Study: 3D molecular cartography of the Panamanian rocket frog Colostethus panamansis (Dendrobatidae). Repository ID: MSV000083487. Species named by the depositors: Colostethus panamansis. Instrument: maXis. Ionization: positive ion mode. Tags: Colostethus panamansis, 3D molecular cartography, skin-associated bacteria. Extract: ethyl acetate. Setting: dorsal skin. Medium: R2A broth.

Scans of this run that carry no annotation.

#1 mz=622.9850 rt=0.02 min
**s (>25%)** 477.9897 / 540.0051 / 558.0178
**m (5-25%)** 331.9521 / 351.9590 / 393.9701 / 413.9742 / 415.9719 / 455.9877 / 457.9825 / 475.9950 / 478.9889 / 541.0067
**w (<5%)** 289.9411

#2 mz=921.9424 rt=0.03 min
**s (>25%)** 565.9664 / 574.6838 / 603.1125 / 622.0270 / 706.0089 / 751.6883 / 784.2594 / 789.9979 / 790.2192 / 867.5280 / 882.9250

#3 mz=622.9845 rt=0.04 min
**s (>25%)** 477.9898 / 540.0056 / 558.0153
**m (5-25%)** 289.9432 / 331.9530 / 351.9601 / 393.9690 / 413.9746 / 415.9699 / 455.9852 / 457.9815 / 475.9931 / 541.0090
**w (<5%)** 329.9564

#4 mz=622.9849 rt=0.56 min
**s (>25%)** 477.9886 / 540.0060 / 558.0168
**m (5-25%)** 269.9366 / 289.9414 / 331.9538 / 351.9598 / 393.9691 / 413.9771 / 415.9718 / 455.9875 / 457.9828 / 475.9919 / 541.0079

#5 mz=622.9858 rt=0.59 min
**s (>25%)** 477.9893 / 540.0055 / 558.0157
**m (5-25%)** 287.9467 / 289.9425 / 331.9518 / 351.9586 / 393.9710 / 413.9771 / 415.9727 / 455.9874 / 457.9840 / 475.9922 / 541.0093

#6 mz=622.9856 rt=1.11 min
**s (>25%)** 477.9877 / 540.0053 / 558.0157
**m (5-25%)** 289.9409 / 331.9519 / 351.9596 / 391.9730 / 393.9695 / 413.9752 / 415.9739 / 455.9856 / 475.9914 / 478.9863 / 541.0080

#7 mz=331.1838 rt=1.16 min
**s (>25%)** 118.0871 / 155.0807 / 214.1290
**m (5-25%)** 118.0649 / 127.0846 / 172.1074 / 197.1016 / 200.0005
**w (<5%)** 120.0928 / 154.0940 / 188.9738 / 215.1317 / 258.0405 / 272.1068

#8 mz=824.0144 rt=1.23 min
**s (>25%)** 203.0517
**m (5-25%)** 200.1387 / 201.1408 / 204.0547 / 644.0115
**w (<5%)** 183.1127 / 203.1017 / 205.0638 / 205.7932 / 523.0106 / 589.0079 / 622.0121 / 645.0131 / 646.0007

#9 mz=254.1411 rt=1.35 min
**s (>25%)** 167.1176 / 195.1118
**m (5-25%)** 98.0603 / 125.0686 / 194.1281 / 196.1137 / 197.1265
**w (<5%)** 97.0769 / 126.0741 / 150.0877 / 154.0732 / 166.1346 / 169.1326 / 220.1067

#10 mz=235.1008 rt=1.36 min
**s (>25%)** 110.0711 / 162.1010
**m (5-25%)** 95.0403 / 95.0703 / 111.0748 / 121.0993 / 141.0684 / 149.0656 / 154.0742 / 167.8974 / 190.1096 / 207.1218 / 217.1069 / 217.9307

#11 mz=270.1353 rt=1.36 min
**s (>25%)** 211.1072
**m (5-25%)** 98.0563 / 110.0686 / 141.0661 / 164.1131 / 165.1033 / 166.1114 / 183.1122 / 210.1229 / 212.1070 / 228.1227
**w (<5%)** 100.0404 / 184.1138 / 195.1122

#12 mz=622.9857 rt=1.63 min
**s (>25%)** 477.9877 / 540.0057 / 558.0168
**m (5-25%)** 289.9437 / 331.9538 / 351.9607 / 393.9697 / 413.9772 / 415.9726 / 455.9867 / 457.9803 / 475.9952 / 541.0097
**w (<5%)** 559.0258

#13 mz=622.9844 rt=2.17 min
**s (>25%)** 477.9884 / 540.0059 / 558.0149
**m (5-25%)** 289.9440 / 331.9545 / 351.9576 / 393.9704 / 413.9756 / 415.9719 / 455.9848 / 457.9828 / 475.9945 / 541.0070
**w (<5%)** 559.0198

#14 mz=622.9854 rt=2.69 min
**s (>25%)** 477.9886 / 540.0053 / 558.0156
**m (5-25%)** 289.9417 / 331.9519 / 351.9574 / 373.9592 / 393.9688 / 413.9771 / 415.9732 / 455.9869 / 457.9812 / 475.9937 / 541.0082

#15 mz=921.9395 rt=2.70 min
**s (>25%)** 253.9569 / 548.9612 / 565.9561 / 672.6517 / 720.7388 / 789.9998 / 807.8283 / 857.8608

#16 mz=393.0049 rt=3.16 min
**s (>25%)** 156.9790 / 174.9908 / 193.0014 / 211.0118
**m (5-25%)** 212.0176 / 275.0082 / 293.0139
**w (<5%)** 128.9803 / 149.0259 / 165.0040 / 172.8821 / 194.0020 / 234.0275 / 256.9977

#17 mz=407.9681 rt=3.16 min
**s (>25%)** 161.9589 / 179.9703 / 190.9626 / 193.0031 / 207.9674
**m (5-25%)** 156.9830 / 159.9467 / 162.9679 / 174.9895 / 189.9628 / 211.0128 / 225.9755 / 227.0083 / 290.9818

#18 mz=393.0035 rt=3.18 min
**s (>25%)** 156.9801 / 174.9909 / 193.0013 / 211.0118
**m (5-25%)** 165.0054 / 275.0079 / 293.0162
**w (<5%)** 110.9769 / 157.9856 / 194.0051 / 195.0018 / 212.0208 / 256.9992 / 294.0238

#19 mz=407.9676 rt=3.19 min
**s (>25%)** 179.9716 / 189.9565 / 190.9629 / 207.9663
**m (5-25%)** 143.9478 / 161.9605 / 162.9635 / 180.9778 / 208.9679 / 208.9967 / 225.9763 / 226.9838 / 290.9840 / 309.0053

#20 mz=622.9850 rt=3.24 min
**s (>25%)** 477.9888 / 540.0049 / 558.0154
**m (5-25%)** 289.9435 / 331.9522 / 333.9482 / 351.9581 / 393.9694 / 413.9759 / 415.9706 / 455.9868 / 457.9817 / 475.9948 / 541.0084

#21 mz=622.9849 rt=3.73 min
**s (>25%)** 477.9895 / 540.0056 / 558.0160
**m (5-25%)** 289.9414 / 331.9532 / 351.9594 / 393.9696 / 413.9774 / 415.9738 / 455.9871 / 457.9849 / 475.9932 / 478.9843 / 541.0088

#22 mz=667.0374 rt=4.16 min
**s (>25%)** 622.0302
**m (5-25%)** 539.9990 / 623.0346
**w (<5%)** 152.0249 / 270.8775 / 370.8294 / 393.9629 / 400.9814 / 455.9604 / 461.8591 / 492.7649 / 541.0366 / 575.7531 / 621.9581

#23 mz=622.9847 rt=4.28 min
**s (>25%)** 477.9888 / 540.0058 / 558.0159
**m (5-25%)** 289.9422 / 331.9530 / 351.9599 / 353.9555 / 393.9699 / 413.9772 / 415.9703 / 455.9861 / 457.9794 / 475.9930 / 541.0079

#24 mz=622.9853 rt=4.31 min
**s (>25%)** 477.9891 / 540.0063 / 558.0169
**m (5-25%)** 289.9427 / 331.9532 / 351.9601 / 393.9706 / 413.9749 / 415.9718 / 455.9872 / 457.9827 / 475.9938 / 541.0076 / 559.0203

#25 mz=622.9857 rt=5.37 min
**s (>25%)** 477.9882 / 540.0057 / 558.0173
**m (5-25%)** 269.9343 / 331.9536 / 351.9586 / 373.9643 / 393.9703 / 413.9769 / 415.9731 / 455.9879 / 475.9931 / 541.0110
**w (<5%)** 478.9875

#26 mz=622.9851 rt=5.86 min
**s (>25%)** 393.9699 / 477.9896 / 540.0062 / 558.0173
**m (5-25%)** 331.9536 / 351.9590 / 353.9554 / 413.9789 / 415.9702 / 455.9878 / 457.9843 / 475.9938 / 541.0082
**w (<5%)** 269.9355

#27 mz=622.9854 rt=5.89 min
**s (>25%)** 477.9884 / 540.0050 / 558.0149
**m (5-25%)** 289.9437 / 331.9548 / 351.9568 / 393.9689 / 413.9771 / 415.9714 / 455.9863 / 457.9815 / 475.9926 / 541.0093
**w (<5%)** 287.9469

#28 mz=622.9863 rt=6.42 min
**s (>25%)** 477.9896 / 540.0054 / 558.0154
**m (5-25%)** 289.9412 / 331.9547 / 351.9591 / 353.9532 / 393.9690 / 413.9765 / 415.9725 / 455.9880 / 457.9866 / 475.9932 / 541.0068

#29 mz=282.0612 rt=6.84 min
**s (>25%)** 136.0617
**m (5-25%)** 137.0641 / 179.0341 / 195.1005 / 207.0701 / 209.8719 / 225.8917 / 227.8926 / 240.9627 / 247.9149 / 260.9539 / 263.9052 / 264.8990 / 270.9402

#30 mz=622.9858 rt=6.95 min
**s (>25%)** 393.9708 / 477.9880 / 540.0053 / 558.0162
**m (5-25%)** 289.9417 / 331.9526 / 333.9499 / 351.9590 / 413.9782 / 415.9720 / 455.9884 / 457.9793 / 475.9940 / 541.0096

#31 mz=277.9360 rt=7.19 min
**s (>25%)** 244.9218 / 262.9317
**m (5-25%)** 170.9406 / 196.0719 / 207.1093 / 208.9035 / 226.9066 / 228.9173 / 241.8855 / 260.9374 / 260.9909 / 264.9264 / 264.9718 / 265.9412

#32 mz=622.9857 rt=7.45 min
**s (>25%)** 477.9885 / 540.0057 / 558.0168
**m (5-25%)** 269.9338 / 289.9430 / 331.9521 / 351.9604 / 393.9697 / 413.9769 / 415.9716 / 455.9875 / 457.9814 / 475.9950 / 541.0092

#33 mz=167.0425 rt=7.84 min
**s (>25%)** 134.0135 / 151.0233 / 152.0237
**m (5-25%)** 114.9510 / 115.0046 / 121.9683 / 133.0129 / 139.1258 / 149.0396 / 152.0018 / 153.0144

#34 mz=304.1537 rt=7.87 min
**s (>25%)** 217.1321 / 245.1290
**m (5-25%)** 98.0599 / 120.0801 / 172.1142 / 175.0851 / 200.1059 / 218.1342 / 244.1445 / 246.1307 / 287.1491
**w (<5%)** 130.0637 / 203.0770 / 246.9902

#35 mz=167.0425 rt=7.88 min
**s (>25%)** 133.0150 / 149.0429 / 151.0239
**m (5-25%)** 103.0541 / 115.0068 / 116.0051 / 132.0064 / 134.0182 / 135.0256 / 141.0963 / 150.9772 / 152.0277 / 156.9936

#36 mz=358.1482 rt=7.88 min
**s (>25%)** 217.0952 / 243.1111
**m (5-25%)** 210.0886 / 218.0998 / 244.1169 / 330.1839
**w (<5%)** 172.0378 / 199.0829 / 208.1078 / 225.1050 / 227.1187 / 245.1211 / 271.0993 / 331.1815

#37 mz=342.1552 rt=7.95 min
**s (>25%)** 227.1169
**m (5-25%)** 173.0734 / 201.1034 / 202.0998 / 218.1498 / 228.1241 / 314.1876
**w (<5%)** 132.0730 / 133.0606 / 198.0977 / 201.8564 / 211.1309 / 255.1191 / 290.9357

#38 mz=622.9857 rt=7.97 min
**s (>25%)** 477.9883 / 540.0054 / 558.0164
**m (5-25%)** 269.9377 / 289.9418 / 331.9526 / 351.9599 / 393.9709 / 413.9763 / 415.9725 / 455.9869 / 457.9821 / 475.9942 / 541.0078

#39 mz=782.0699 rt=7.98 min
**s (>25%)** 144.0804
**m (5-25%)** 145.0836 / 161.1062 / 622.0308
**w (<5%)** 623.0246

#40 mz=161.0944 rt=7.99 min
**s (>25%)** 115.0549 / 117.0700 / 143.0723 / 144.0802 / 145.0848
**m (5-25%)** 103.0528 / 116.0604 / 118.0741 / 119.0737 / 120.0583 / 128.0531 / 145.0644 / 146.0580
**w (<5%)** 129.0633

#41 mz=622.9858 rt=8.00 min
**s (>25%)** 477.9889 / 540.0058 / 558.0149
**m (5-25%)** 289.9436 / 290.9286 / 291.9372 / 331.9565 / 351.9592 / 393.9695 / 413.9768 / 415.9731 / 455.9877 / 475.9938 / 541.0085

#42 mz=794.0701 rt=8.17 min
**s (>25%)** 144.0804 / 173.1066 / 622.0287
**m (5-25%)** 145.0833 / 174.1102 / 623.0339

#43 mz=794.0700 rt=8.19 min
**s (>25%)** 144.0802 / 173.1064 / 622.0337
**m (5-25%)** 145.0838 / 174.1093
**w (<5%)** 133.0602 / 420.2422 / 436.9511 / 528.5098 / 536.1752 / 555.8026 / 579.0182 / 623.0327 / 742.3372

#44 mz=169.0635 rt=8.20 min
**s (>25%)** 98.9769 / 114.0405 / 115.0534 / 116.0598 / 127.0028 / 131.9327 / 135.0117 / 141.0563 / 142.0641 / 151.0275 / 154.0246

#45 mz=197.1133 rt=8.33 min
**s (>25%)** 124.1117 / 154.0733
**m (5-25%)** 100.0762 / 112.0253 / 141.0430 / 153.0647 / 155.0798 / 166.9443 / 169.1323 / 176.9828 / 178.0355 / 180.1018 / 181.9211
**w (<5%)** 159.0042

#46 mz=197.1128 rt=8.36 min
**s (>25%)** 124.1103 / 154.0735 / 169.1329
**m (5-25%)** 98.0547 / 100.0776 / 112.0233 / 137.0691 / 141.1353 / 153.0650 / 155.0746 / 166.9469 / 169.0771 / 170.1383 / 180.0992

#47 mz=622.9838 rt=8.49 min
**s (>25%)** 477.9886 / 540.0060 / 558.0166
**m (5-25%)** 287.9451 / 289.9414 / 331.9538 / 351.9581 / 393.9695 / 413.9787 / 415.9724 / 455.9870 / 457.9821 / 475.9919 / 541.0092

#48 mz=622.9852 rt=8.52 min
**s (>25%)** 477.9891 / 540.0050 / 558.0172
**m (5-25%)** 289.9429 / 291.9390 / 331.9536 / 351.9596 / 393.9708 / 413.9754 / 415.9722 / 455.9879 / 457.9799 / 475.9932 / 541.0065

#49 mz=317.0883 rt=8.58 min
**s (>25%)** 173.0686 / 200.0941 / 201.0993 / 225.1025 / 245.1276
**m (5-25%)** 130.0638 / 158.0609 / 165.0224 / 194.9928 / 199.1149 / 246.1313 / 275.0645 / 289.1217 / 299.1018

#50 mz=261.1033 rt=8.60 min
**s (>25%)** 120.0811 / 170.0682
**m (5-25%)** 103.0549 / 114.0551 / 171.0987 / 233.1258
**w (<5%)** 121.0832 / 131.0704 / 158.0277 / 169.0648 / 170.0958 / 215.1139 / 216.1004 / 229.0024

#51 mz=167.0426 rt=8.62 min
**s (>25%)** 133.0128 / 151.0233
**m (5-25%)** 119.9720 / 134.0123 / 137.1059 / 149.0448 / 150.0412 / 152.0328 / 153.0009

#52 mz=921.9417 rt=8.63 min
**s (>25%)** 132.0971 / 167.0814 / 180.0655 / 239.1219 / 248.0647 / 323.8819 / 461.9863 / 474.2246 / 573.0790 / 596.5948 / 622.0317 / 661.5027 / 724.1746 / 740.9763

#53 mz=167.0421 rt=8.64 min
**s (>25%)** 96.0835 / 133.0147 / 149.0433 / 151.0225 / 152.0279 / 153.0289
**m (5-25%)** 109.0625 / 115.0027 / 122.0596 / 139.1298 / 155.9726

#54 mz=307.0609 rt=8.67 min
**s (>25%)** 123.0781 / 124.0868 / 136.0389 / 184.0024 / 186.0322 / 204.0420 / 241.1085
**m (5-25%)** 96.0674 / 111.0957 / 120.0476 / 196.0890 / 212.1090 / 213.1105 / 214.0896

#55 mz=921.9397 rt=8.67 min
**s (>25%)** 214.1168 / 270.1142 / 307.0815 / 307.2196 / 328.8571 / 376.9001 / 486.9778 / 565.9813 / 572.9034 / 575.8881 / 591.9039 / 641.8489 / 905.3863 / 918.4550

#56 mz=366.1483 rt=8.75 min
**s (>25%)** 150.0783
**m (5-25%)** 123.0682 / 144.0843 / 151.1144 / 152.0505 / 170.0693 / 181.1334 / 213.9637 / 215.1059 / 247.0054 / 263.1468 / 267.1050 / 307.1489 / 331.1740

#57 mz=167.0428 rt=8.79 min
**s (>25%)** 151.0230
**m (5-25%)** 102.9697 / 109.0625 / 116.0044 / 116.9641 / 133.0125 / 149.0460 / 150.0386 / 151.0500 / 151.1047 / 152.0271 / 153.0263 / 155.9976 / 156.9956

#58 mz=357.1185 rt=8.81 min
**s (>25%)** 227.0807 / 283.0682 / 303.1206 / 339.1303
**m (5-25%)** 125.0720 / 151.0549 / 211.1091 / 211.1263 / 228.8854 / 229.0005 / 229.0777 / 271.9184 / 301.0338 / 338.9152

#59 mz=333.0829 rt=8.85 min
**s (>25%)** 132.0471 / 158.0606 / 184.0730 / 217.0962 / 223.0827 / 241.0948 / 261.1231
**m (5-25%)** 199.0831 / 216.0881 / 218.1051 / 242.0966 / 251.0783 / 305.1104 / 315.1003

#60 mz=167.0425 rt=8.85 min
**s (>25%)** 133.0125 / 151.0232 / 152.0222
**m (5-25%)** 103.0564 / 115.0046 / 122.0871 / 131.0012 / 135.0040 / 145.0924 / 149.0406 / 151.9594 / 153.0153 / 161.0052
